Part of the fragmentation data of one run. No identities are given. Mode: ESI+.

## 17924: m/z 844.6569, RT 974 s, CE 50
404.0899=1000

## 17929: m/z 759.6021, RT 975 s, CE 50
437.3138=568|448.2638=502|528.2477=641|539.0001=500|603.7552=528|654.3671=1000

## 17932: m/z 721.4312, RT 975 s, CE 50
507.6358=1000

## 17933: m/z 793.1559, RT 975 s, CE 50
100.9956=712|110.0716=1000|339.4013=704|773.1497=899

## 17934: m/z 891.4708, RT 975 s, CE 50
412.2215=181|458.2428=197|466.2768=299|467.1892=352|476.2624=240|500.2686=182|524.2508=204|538.2281=272|553.3134=469|563.3033=179|582.2942=212|637.3313=241|654.3555=910|655.3631=323|656.3646=214|742.3931=226|749.4429=329|750.4327=209|761.4037=205|767.4431=1000|768.4489=581|772.4300=297|773.4324=252|790.5928=203|807.4280=187|820.4835=503|866.5035=319|867.4904=254

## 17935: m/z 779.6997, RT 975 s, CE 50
542.6628=1000|725.9300=974

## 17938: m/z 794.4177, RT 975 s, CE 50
84.0805=801|110.0715=1000|158.4494=317|176.3495=287|209.7207=319|654.2470=328

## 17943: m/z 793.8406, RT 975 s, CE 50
84.2390=534|89.6783=520|94.2388=593|95.6014=555|100.4785=600|101.5408=520|110.0712=1000|385.0110=618

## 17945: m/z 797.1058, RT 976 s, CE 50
400.1610=217|445.2086=194|466.2769=196|467.1902=434|524.2472=220|527.7996=192|538.2249=290|546.2613=206|553.3106=487|554.3027=236|621.3438=234|636.8454=273|637.3356=321|654.3539=1000|655.3645=385|656.3661=370|693.3852=322|693.8849=188|708.3375=186|726.3729=189|749.4387=423|750.4277=211|767.4427=903|768.4391=403|772.4271=358|772.9280=231|795.4087=273

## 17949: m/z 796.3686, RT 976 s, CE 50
415.2563=261|610.3416=349|637.3393=345|654.3604=1000|699.8854=318|767.4466=736|793.9561=451

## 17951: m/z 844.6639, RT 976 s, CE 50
502.4988=717|553.3109=939|654.3601=1000|767.4426=961|791.9708=873|802.1522=853

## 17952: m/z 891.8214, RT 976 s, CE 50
417.2294=475|453.1986=606|459.2015=422|553.3087=483|554.2805=465|654.3655=1000|767.4423=840|768.4438=677|780.9211=550

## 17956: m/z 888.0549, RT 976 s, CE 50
110.0713=1000|120.0807=298|129.1026=338|159.0930=170

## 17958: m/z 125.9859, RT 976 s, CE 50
59.9608=340|66.0685=300|75.8841=302|108.0446=1000|119.0311=320

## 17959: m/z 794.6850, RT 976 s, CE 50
84.0807=713|110.0713=1000|233.2870=439|285.2110=391|395.9026=373|447.0140=406

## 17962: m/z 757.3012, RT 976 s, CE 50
467.1896=479|484.2824=436|538.2256=461|546.5129=276|553.3146=552|554.3024=356|567.3182=274|607.3416=344|610.3042=307|636.8472=353|654.3584=1000|656.3694=587|660.8680=346|693.3727=315|721.3994=365|727.4083=264|749.4596=477

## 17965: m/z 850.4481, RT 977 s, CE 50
654.3630=1000|767.4481=663

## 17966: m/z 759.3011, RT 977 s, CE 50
654.3615=1000

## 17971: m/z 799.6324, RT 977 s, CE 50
538.2336=362|637.3304=387|654.3655=1000|655.3544=368|693.0329=420|749.4275=343|767.4515=686|768.4364=482

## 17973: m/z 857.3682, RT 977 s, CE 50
462.3591=1000

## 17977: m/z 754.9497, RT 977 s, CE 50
122.4501=742|219.5179=831|515.8710=1000

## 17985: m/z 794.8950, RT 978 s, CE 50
110.0713=984|139.2524=885|162.1739=733|175.7645=821|228.4193=1000|288.6061=732|339.0231=845

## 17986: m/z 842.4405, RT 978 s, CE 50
445.4193=576|455.0287=586|553.3012=699|607.3678=587|637.3323=667|654.3585=1000|742.3821=759

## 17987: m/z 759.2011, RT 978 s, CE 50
538.2250=1000

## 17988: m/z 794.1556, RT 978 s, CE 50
84.0807=657|110.0712=1000|112.5891=681|443.5341=646

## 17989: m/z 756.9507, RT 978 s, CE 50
553.3110=661|637.3198=444|654.3610=1000

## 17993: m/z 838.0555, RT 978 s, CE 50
92.1819=292|100.6875=272|110.0714=1000|376.4942=332

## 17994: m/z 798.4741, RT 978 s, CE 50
411.4638=597|425.2122=791|654.3620=1000

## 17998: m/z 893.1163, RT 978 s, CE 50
425.2078=375|437.2341=380|553.3090=467|569.2351=330|591.7913=363|621.3375=414|654.3583=1000|750.4099=376|767.4432=626|768.4504=519|890.4837=499

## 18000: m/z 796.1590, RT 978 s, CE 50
654.3798=1000

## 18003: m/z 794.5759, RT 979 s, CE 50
110.0715=1000|187.2356=509|528.7533=582|639.4196=568

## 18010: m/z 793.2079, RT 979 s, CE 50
110.0719=1000|145.5532=925|386.7317=764|533.4099=756

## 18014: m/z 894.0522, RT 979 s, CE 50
553.3054=466|654.3602=915|767.4478=1000|768.4459=541|812.7612=508|892.2419=502

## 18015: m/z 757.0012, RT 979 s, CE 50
467.1895=662|468.1880=461|524.2513=693|538.2251=567|553.3074=787|554.2941=482|600.2850=458|621.3376=650|646.3388=497|654.3615=1000|656.3617=515|749.4369=853

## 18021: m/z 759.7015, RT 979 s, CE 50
445.2051=459|577.8328=577|654.3600=1000|701.4678=493

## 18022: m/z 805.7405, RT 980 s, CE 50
654.3600=1000

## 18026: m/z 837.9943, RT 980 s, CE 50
101.9699=359|106.0898=393|110.0716=1000|120.0815=384|129.1026=456|291.7561=349|596.9105=338|677.3132=334

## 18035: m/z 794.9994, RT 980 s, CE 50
88.2165=664|110.0714=1000|135.7706=673|138.4642=699|160.7655=598|228.4344=891|250.4678=725|287.0691=685

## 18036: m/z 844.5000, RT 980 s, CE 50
417.3341=1000|488.2814=817|659.2374=861

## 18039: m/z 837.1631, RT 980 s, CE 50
87.4428=199|98.9121=194|104.2658=198|104.6527=194|110.0714=1000|249.4284=218|425.0546=235

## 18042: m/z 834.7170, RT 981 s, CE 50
110.0709=1000|148.8969=874|312.8571=798|387.2819=967|394.3753=788

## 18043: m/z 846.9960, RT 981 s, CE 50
510.7807=602|666.7103=604|670.3733=950|766.0862=1000

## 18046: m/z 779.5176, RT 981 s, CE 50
407.7560=913|410.7029=932|420.0274=912|432.2831=967|433.3935=741|437.3746=774|450.6751=1000|455.3238=898|455.5353=995|460.6943=943|542.8651=832|545.5919=792|567.7534=802|579.6520=864|772.7800=851

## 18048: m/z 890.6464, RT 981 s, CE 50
412.2214=210|441.1962=251|445.2091=213|466.2765=265|467.1896=372|497.2153=208|524.2494=273|527.7969=195|538.2206=206|546.2573=216|553.3083=469|554.2861=275|607.3537=198|637.3317=337|654.3574=1000|655.3635=340|656.3680=242|749.4435=325|750.4294=263|767.4422=1000|768.4485=456|772.4271=305|772.9321=234|795.4070=200|820.4822=291|839.4362=189|866.5095=364|867.5079=263

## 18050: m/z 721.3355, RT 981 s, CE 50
446.3927=511|537.2629=548|654.3471=605|721.3387=1000

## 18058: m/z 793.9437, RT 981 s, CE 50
84.0807=770|110.0714=1000|141.9803=562|630.5867=665|636.0159=588

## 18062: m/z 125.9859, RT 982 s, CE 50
84.9598=1000|94.8963=481|108.0446=804|109.1098=479

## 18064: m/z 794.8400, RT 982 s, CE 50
154.5689=1000|259.9236=992|268.7482=932|284.3292=943

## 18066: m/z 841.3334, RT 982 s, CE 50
441.1934=192|445.2098=211|467.1891=327|524.2490=267|538.2283=279|546.2587=198|553.3106=482|554.2837=190|593.3340=188|637.3315=319|654.3563=979|655.3586=411|656.3665=358|693.3886=311|713.4104=193|726.3895=190|749.4401=295|750.4348=190|767.4407=1000|768.4481=411|772.4260=375|772.9296=332|773.4321=192|795.4186=194|813.4206=211|820.4782=212|839.4329=233

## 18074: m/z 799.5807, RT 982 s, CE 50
541.0475=265|654.3553=505|767.4407=1000

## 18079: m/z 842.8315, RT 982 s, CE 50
553.3121=953|654.3575=703|767.4467=1000|839.7856=748

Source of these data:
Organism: Homo sapiens (uninfected)
Mass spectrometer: Thermo Orbitrap Exploris 240
Time: 8 h
Material: red blood cells
Dose: 41 µM
Health: uninfected
This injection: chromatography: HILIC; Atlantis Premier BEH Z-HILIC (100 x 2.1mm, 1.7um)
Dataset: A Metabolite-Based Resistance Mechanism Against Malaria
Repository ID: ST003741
